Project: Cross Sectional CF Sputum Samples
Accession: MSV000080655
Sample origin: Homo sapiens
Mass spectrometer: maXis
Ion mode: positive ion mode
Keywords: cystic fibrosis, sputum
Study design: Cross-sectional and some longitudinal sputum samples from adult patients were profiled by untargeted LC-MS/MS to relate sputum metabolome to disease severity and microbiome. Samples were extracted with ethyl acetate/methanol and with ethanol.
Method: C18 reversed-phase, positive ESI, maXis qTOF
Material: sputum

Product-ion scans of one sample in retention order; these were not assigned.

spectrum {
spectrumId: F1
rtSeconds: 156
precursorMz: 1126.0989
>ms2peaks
923.0037 -> I=509
922.0141 -> I=3940
690.1703 -> I=493
675.1187 -> I=534
503.2415 -> I=451
500.2003 -> I=459
409.1656 -> I=501
401.2345 -> I=501
227.0620 -> I=526
206.0918 -> I=885
205.0874 -> I=10000
204.0810 -> I=568
203.1240 -> I=451
190.0685 -> I=459
189.0618 -> I=718
188.0588 -> I=8613
187.9465 -> I=601
146.0747 -> I=459
146.0486 -> I=893
144.0668 -> I=476
124.8455 -> I=468
91.0380 -> I=559
}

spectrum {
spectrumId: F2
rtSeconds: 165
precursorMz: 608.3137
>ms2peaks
608.3125 -> I=10000
511.2703 -> I=1151
439.1467 -> I=737
414.6610 -> I=717
397.2029 -> I=898
396.1934 -> I=3533
380.1634 -> I=858
368.2065 -> I=1100
362.1389 -> I=1090
310.1718 -> I=757
283.0998 -> I=737
268.1241 -> I=989
240.0882 -> I=848
229.1426 -> I=1069
226.1126 -> I=989
215.1261 -> I=837
214.1172 -> I=1564
213.1133 -> I=4470
158.0998 -> I=717
116.0530 -> I=878
113.0555 -> I=787
68.0432 -> I=777
}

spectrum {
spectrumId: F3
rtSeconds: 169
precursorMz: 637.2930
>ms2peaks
460.1779 -> I=598
425.1749 -> I=1912
408.1464 -> I=1135
407.2209 -> I=666
341.1772 -> I=586
323.1658 -> I=734
320.1171 -> I=709
314.1370 -> I=2183
298.1138 -> I=986
297.1121 -> I=2281
240.0888 -> I=629
239.1064 -> I=666
214.1166 -> I=1912
213.1131 -> I=10000
209.0830 -> I=703
195.0608 -> I=734
186.0752 -> I=746
181.0875 -> I=604
169.0480 -> I=986
129.0862 -> I=980
116.0561 -> I=1307
101.0534 -> I=826
}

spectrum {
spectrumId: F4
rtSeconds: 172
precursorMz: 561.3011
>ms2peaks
527.2795 -> I=1394
476.2374 -> I=1312
408.2277 -> I=3193
407.2242 -> I=5654
350.1858 -> I=2432
349.1815 -> I=4312
311.1722 -> I=2026
310.1710 -> I=5010
253.1251 -> I=1880
252.1247 -> I=5186
214.1132 -> I=1637
213.1135 -> I=10000
209.0787 -> I=1296
195.1017 -> I=4846
166.0514 -> I=1459
155.0682 -> I=7666
143.0308 -> I=1378
127.0723 -> I=4263
126.0378 -> I=2107
116.0535 -> I=1426
110.0536 -> I=2496
98.0408 -> I=1459
}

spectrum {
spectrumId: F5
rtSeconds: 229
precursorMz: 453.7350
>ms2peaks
451.2249 -> I=5850
417.2417 -> I=5820
416.1893 -> I=2529
343.1570 -> I=1951
281.1089 -> I=1852
271.1667 -> I=3074
263.0939 -> I=2264
249.1146 -> I=2017
245.1769 -> I=1984
230.0664 -> I=10000
229.1474 -> I=2032
229.1078 -> I=2429
202.0732 -> I=5669
201.1099 -> I=2976
185.0425 -> I=3157
184.0605 -> I=2793
143.0298 -> I=2546
129.0864 -> I=2032
120.0640 -> I=3174
110.0536 -> I=1736
87.0359 -> I=2264
86.0780 -> I=2710
}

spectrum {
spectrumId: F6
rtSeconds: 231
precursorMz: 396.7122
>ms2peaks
393.7799 -> I=1293
353.1194 -> I=1293
342.1679 -> I=2585
294.1400 -> I=1418
284.1278 -> I=1921
230.0528 -> I=1257
229.0708 -> I=1437
207.1068 -> I=2010
202.1194 -> I=1868
201.1121 -> I=10000
198.0600 -> I=1239
184.0838 -> I=1759
183.1007 -> I=1257
175.1065 -> I=1633
168.0457 -> I=1274
167.0665 -> I=1257
166.0717 -> I=1921
156.0897 -> I=2423
155.0698 -> I=1239
130.0459 -> I=2047
120.0647 -> I=4255
88.0205 -> I=1274
}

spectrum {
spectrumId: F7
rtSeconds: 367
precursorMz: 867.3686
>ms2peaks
456.1778 -> I=751
455.1632 -> I=1434
454.1662 -> I=2590
453.1648 -> I=10000
437.1894 -> I=436
}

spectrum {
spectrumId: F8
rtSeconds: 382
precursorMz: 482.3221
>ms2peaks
412.2482 -> I=933
403.3324 -> I=912
384.0380 -> I=952
355.1845 -> I=972
337.0964 -> I=1925
312.2242 -> I=1012
301.1985 -> I=912
300.2505 -> I=1230
299.2512 -> I=952
275.0896 -> I=1230
245.0152 -> I=1230
229.9925 -> I=1031
226.9665 -> I=1449
185.0634 -> I=1171
184.0619 -> I=10000
183.0648 -> I=1250
138.0111 -> I=1031
136.0910 -> I=1031
111.1229 -> I=972
109.0826 -> I=1805
107.9559 -> I=1190
104.0888 -> I=1210
}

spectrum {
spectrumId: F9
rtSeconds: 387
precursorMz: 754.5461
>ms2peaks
754.5428 -> I=10000
637.3026 -> I=1403
542.3187 -> I=1724
522.2651 -> I=1403
511.3390 -> I=1379
495.3548 -> I=3862
485.2555 -> I=1931
483.2385 -> I=2253
479.2311 -> I=1541
467.3547 -> I=2069
383.2685 -> I=2483
382.2605 -> I=3862
299.1283 -> I=1379
278.8844 -> I=1678
268.2187 -> I=3242
260.1824 -> I=1564
243.1423 -> I=1655
240.2186 -> I=1471
227.1730 -> I=1494
129.0885 -> I=1471
104.0888 -> I=1978
86.0790 -> I=1494
}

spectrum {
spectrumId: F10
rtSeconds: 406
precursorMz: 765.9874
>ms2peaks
764.2372 -> I=559
663.0101 -> I=612
644.3629 -> I=527
630.3260 -> I=643
619.4137 -> I=612
613.3826 -> I=538
599.4557 -> I=612
576.2750 -> I=897
568.3409 -> I=559
521.3215 -> I=633
520.3290 -> I=1013
519.3244 -> I=2554
518.3183 -> I=10000
502.2926 -> I=548
490.7976 -> I=612
459.2503 -> I=739
400.2361 -> I=591
355.1394 -> I=527
353.8705 -> I=622
313.2647 -> I=527
105.0933 -> I=591
104.0908 -> I=3618
}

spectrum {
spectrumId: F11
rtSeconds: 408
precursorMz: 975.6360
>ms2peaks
665.0638 -> I=1094
635.9378 -> I=1074
545.3425 -> I=1602
544.3313 -> I=1309
522.4638 -> I=1055
522.3491 -> I=2871
521.3557 -> I=1094
519.3302 -> I=1211
518.3181 -> I=5684
509.2576 -> I=1094
505.2773 -> I=1289
498.3448 -> I=1055
497.3412 -> I=4746
496.3333 -> I=10000
469.0715 -> I=1074
352.2641 -> I=1035
329.1862 -> I=1055
279.1964 -> I=1250
243.1390 -> I=1055
203.1081 -> I=1152
184.0634 -> I=2480
104.0853 -> I=2793
}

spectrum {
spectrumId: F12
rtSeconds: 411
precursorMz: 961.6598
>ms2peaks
544.3397 -> I=1594
525.2686 -> I=844
524.2897 -> I=1257
524.2626 -> I=1248
523.3548 -> I=2355
522.3521 -> I=4766
518.3146 -> I=891
504.3394 -> I=826
484.2727 -> I=751
483.3172 -> I=657
481.3065 -> I=4858
480.3036 -> I=10000
463.2912 -> I=900
462.2909 -> I=1238
440.3046 -> I=779
438.2929 -> I=807
419.2492 -> I=788
340.2878 -> I=1191
339.2812 -> I=3423
263.1312 -> I=741
184.0626 -> I=2825
104.0907 -> I=751
}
